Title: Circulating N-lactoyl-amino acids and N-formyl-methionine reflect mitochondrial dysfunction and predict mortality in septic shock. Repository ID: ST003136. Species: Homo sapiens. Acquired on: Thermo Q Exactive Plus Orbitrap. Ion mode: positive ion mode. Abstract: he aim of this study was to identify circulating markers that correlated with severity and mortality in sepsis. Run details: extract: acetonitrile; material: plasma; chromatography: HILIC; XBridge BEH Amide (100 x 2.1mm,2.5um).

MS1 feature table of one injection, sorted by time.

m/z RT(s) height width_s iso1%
126.071 105 4.6e5 6 -
154.076 105 3.7e5 8 -
482.360 105 3.0e5 6 -
314.141 105 3.0e5 15 -
482.241 105 2.7e5 9 -
70.037 105 1.5e5 9 -
154.080 106 1.6e6 12 -
370.188 106 1.5e6 8 18
126.076 106 1.0e6 7 -
126.109 106 7.4e5 7 -
480.308 106 7.3e5 6 34
171.187 106 3.8e5 11 -
70.065 106 3.2e5 11 -
195.113 106 2.0e5 14 -
154.081 108 1.5e6 5 -
127.097 108 1.4e6 12 -
334.117 108 9.5e5 9 23
171.103 108 8.0e5 13 -
156.093 108 7.8e5 12 -
229.166 108 7.2e5 14 -
357.157 108 5.8e5 13 -
478.292 108 4.7e5 7 -
350.091 108 4.6e5 9 -
363.200 108 4.5e5 8 -
389.146 108 4.1e5 15 -
586.201 108 3.9e5 8 -
249.097 108 3.7e5 7 -
210.072 108 3.3e5 12 -
899.789 108 2.8e5 26 -
82.065 108 2.6e5 8 -
194.092 108 2.5e5 12 -
126.045 109 1.3e6 8 -
340.130 109 1.2e6 22 16
454.292 109 8.7e5 6 34
424.342 109 7.9e5 7 -
126.082 109 7.4e5 11 -
270.181 109 6.0e5 7 -
400.342 109 5.4e5 7 -
340.248 109 4.2e5 8 -
356.125 109 4.1e5 16 -
